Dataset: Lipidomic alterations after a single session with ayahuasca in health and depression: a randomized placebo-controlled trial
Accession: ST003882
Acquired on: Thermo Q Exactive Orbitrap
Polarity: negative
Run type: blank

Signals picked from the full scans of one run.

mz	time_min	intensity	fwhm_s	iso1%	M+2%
329.197	11.85	2.3e5	22	-	-
383.353	11.85	1.5e5	8	-	-
333.192	11.87	3.3e5	92	-	-
401.182	11.87	2.9e5	98	-	-
515.322	11.87	1.9e5	18	-	-
427.306	11.87	1.7e5	4	-	-
385.260	11.88	2.7e5	30	-	-
135.045	11.88	2.3e5	67	-	-
144.111	11.88	2.2e5	9	-	-
533.296	11.88	2.1e5	20	-	-
229.144	11.89	3.5e5	105	-	-
159.103	11.89	2.5e5	14	-	-
365.236	11.89	2.4e5	16	-	-
203.093	11.89	2.3e5	32	-	-
315.254	11.89	2.3e5	37	-	-
382.341	11.89	2.2e5	10	-	-
381.132	11.89	1.9e5	4	-	-
457.245	11.90	3.6e5	78	-	-
206.995	11.90	3.2e5	96	-	-
172.106	11.90	2.4e5	10	-	-
269.103	11.90	2.2e5	9	-	-
517.265	11.90	1.9e5	9	-	-
515.285	11.90	1.5e5	5	-	-
264.161	11.91	2.4e5	9	-	-
214.109	11.91	2.1e5	9	-	-
318.164	11.91	1.9e5	7	-	-
173.082	11.93	3.5e5	95	-	-
489.191	11.93	2.4e5	43	-	-
231.124	11.93	2.3e5	18	-	-
470.279	11.93	2.2e5	6	-	-
193.087	11.93	2.0e5	5	-	-
545.333	11.93	1.9e5	6	-	-
425.364	11.93	1.8e5	6	-	-
417.250	11.94	3.4e5	63	-	-
355.176	11.94	2.7e5	55	-	-
450.198	11.94	2.6e5	55	-	-
257.052	11.94	2.2e5	4	-	-
447.271	11.94	2.1e5	6	-	-
353.270	11.94	2.1e5	12	-	-
501.271	11.94	2.0e5	10	-	-
145.087	11.94	1.8e5	6	-	-
339.158	11.94	1.6e5	6	-	-
221.155	11.94	1.5e5	5	-	-
213.113	11.95	3.4e5	79	-	-
325.201	11.95	3.2e5	88	-	-
375.239	11.95	3.1e5	80	-	-
379.198	11.95	2.9e5	75	-	-
353.306	11.95	2.6e5	44	-	-
531.282	11.95	2.5e5	6	-	-
369.192	11.95	2.2e5	6	-	-
387.239	11.95	2.1e5	4	-	-
399.203	11.96	3.6e5	43	-	-
327.191	11.96	3.5e5	98	-	-
199.134	11.96	3.3e5	84	-	-
467.374	11.96	2.6e5	4	-	-
423.421	11.96	2.1e5	9	-	-
391.234	11.96	1.9e5	7	-	-
591.279	11.96	1.6e5	4	-	-
503.286	11.97	3.6e5	88	-	-
287.150	11.97	3.4e5	64	-	-
367.285	11.97	3.4e5	100	-	-
461.276	11.97	3.2e5	56	-	-
487.291	11.97	3.2e5	50	-	-
319.140	11.97	2.9e5	90	-	-
473.282	11.97	2.8e5	6	-	-
357.156	11.97	2.8e5	67	-	-
401.255	11.97	2.6e5	26	-	-
508.240	11.97	2.3e5	6	-	-
371.244	11.97	1.6e5	4	-	-
455.265	11.97	1.5e5	7	-	-
197.963	11.99	3.3e5	38	-	-
409.405	11.99	3.0e5	30	-	-
338.240	12.00	3.1e5	81	-	-
487.255	12.00	2.8e5	4	-	-
495.442	12.00	2.8e5	49	-	-
281.175	12.00	2.2e5	47	-	-
309.153	12.00	2.0e5	5	-	-
387.275	12.00	2.0e5	6	-	-
166.087	12.00	1.9e5	11	-	-
475.175	12.00	1.7e5	8	-	-
269.176	12.01	3.2e5	106	-	-
387.166	12.01	2.9e5	105	-	-
561.327	12.01	2.9e5	74	-	-
461.312	12.01	2.4e5	6	-	-
397.224	12.01	2.1e5	13	-	-
457.999	12.01	2.1e5	6	-	-
489.234	12.01	1.9e5	5	-	-
489.271	12.02	3.8e5	47	-	-
343.213	12.02	3.3e5	63	-	-
423.179	12.02	3.2e5	109	-	-
108.996	12.02	2.8e5	37	-	-
352.213	12.02	2.4e5	25	-	-
203.030	12.02	2.4e5	8	-	-
438.198	12.02	2.3e5	7	-	-
494.225	12.02	2.3e5	5	-	-
245.176	12.02	2.1e5	13	-	-
491.286	12.02	1.9e5	17	-	-
411.312	12.02	1.5e5	4	-	-
243.197	12.03	3.4e5	25	-	-
431.192	12.03	2.7e5	22	-	-
418.215	12.03	2.7e5	45	-	-
187.061	12.03	2.4e5	15	-	-
469.158	12.03	2.0e5	11	-	-
395.166	12.03	2.0e5	9	-	-
447.259	12.03	1.7e5	5	-	-
403.270	12.05	3.3e5	85	-	-
311.150	12.05	2.7e5	17	-	-
320.110	12.05	2.3e5	26	-	-
187.010	12.05	2.0e5	8	-	-
369.265	12.05	2.0e5	30	-	-
485.310	12.05	1.9e5	4	-	-
281.139	12.05	1.8e5	8	-	-
155.108	12.06	3.7e5	97	-	-
229.181	12.06	3.2e5	103	-	-
457.281	12.06	3.1e5	91	-	-
477.270	12.06	2.8e5	45	-	-
101.061	12.06	2.6e5	55	-	-
443.046	12.06	2.2e5	6	-	-
141.012	12.06	1.9e5	17	-	-
216.994	12.07	3.4e5	17	-	-
271.192	12.07	3.4e5	85	-	-
198.114	12.07	3.1e5	98	-	-
217.013	12.07	3.0e5	9	-	-
443.229	12.07	2.7e5	27	-	-
517.265	12.07	2.6e5	16	-	-
194.989	12.07	2.0e5	13	-	-
247.119	12.07	2.0e5	5	-	-
355.322	12.07	1.9e5	6	-	-
385.223	12.08	2.7e5	60	-	-
264.161	12.08	2.4e5	10	-	-
279.164	12.08	2.1e5	5	-	-
117.056	12.08	1.8e5	6	-	-
126.092	12.08	1.7e5	7	-	-
233.103	12.09	2.9e5	27	-	-
357.228	12.09	2.6e5	88	-	-
391.234	12.09	2.4e5	12	-	-
291.145	12.09	2.3e5	10	-	-
169.051	12.09	2.3e5	15	-	-
339.158	12.09	1.7e5	10	-	-
209.969	12.11	3.6e5	114	-	-
243.087	12.11	3.4e5	79	-	-
211.098	12.11	2.5e5	55	-	-
355.213	12.11	2.3e5	6	-	-
228.041	12.11	2.0e5	7	-	-
141.092	12.11	1.9e5	7	-	-
467.374	12.11	1.8e5	10	-	-
311.223	12.12	3.0e5	87	-	-
399.239	12.12	2.8e5	97	-	-
396.146	12.12	2.8e5	22	-	-
165.067	12.12	2.7e5	32	-	-
335.127	12.12	2.6e5	38	-	-
382.341	12.12	2.5e5	9	-	-
401.254	12.12	2.4e5	43	-	-
337.206	12.12	2.2e5	7	-	-
422.206	12.12	2.1e5	4	-	-
128.035	12.12	1.9e5	12	-	-
427.307	12.12	1.6e5	9	-	-
257.176	12.13	3.2e5	62	-	-
267.124	12.13	2.3e5	31	-	-
360.017	12.13	2.2e5	12	-	-
341.306	12.13	2.1e5	7	-	-
423.421	12.13	1.9e5	13	-	-
366.993	12.13	1.8e5	4	-	-
144.111	12.13	1.7e5	19	-	-
301.202	12.14	3.8e5	80	-	-
296.066	12.14	3.7e5	106	-	-
183.103	12.14	3.3e5	72	-	-
397.332	12.14	2.8e5	51	-	-
340.294	12.14	2.7e5	62	-	-
369.192	12.14	2.3e5	27	-	-
424.388	12.14	2.3e5	23	-	-
371.244	12.14	1.8e5	12	-	-
305.176	12.15	3.1e5	53	-	-
387.239	12.15	1.9e5	6	-	-
381.132	12.15	1.8e5	6	-	-
331.213	12.15	1.7e5	9	-	-
215.165	12.17	3.6e5	75	-	-
313.175	12.17	3.4e5	95	-	-
327.218	12.17	2.3e5	12	-	-
431.192	12.17	2.1e5	24	-	-
341.223	12.17	1.7e5	7	-	-
433.244	12.18	3.3e5	89	-	-
166.087	12.18	2.8e5	17	-	-
139.076	12.18	2.6e5	99	-	-
323.127	12.18	2.5e5	14	-	-
137.061	12.18	2.4e5	21	-	-
395.184	12.18	2.1e5	6	-	-
293.080	12.18	1.9e5	5	-	-
285.244	12.18	1.7e5	7	-	-
303.182	12.19	3.8e5	91	-	-
373.223	12.19	3.1e5	75	-	-
247.119	12.19	2.4e5	5	-	-
670.574	12.19	2.4e5	3	-	-
531.282	12.19	2.3e5	46	-	-
277.129	12.19	2.1e5	12	-	-
236.105	12.19	2.1e5	6	-	-
437.195	12.19	2.0e5	4	-	-
389.218	12.20	3.7e5	90	-	-
313.130	12.20	3.1e5	132	-	-
341.160	12.20	2.8e5	30	-	-
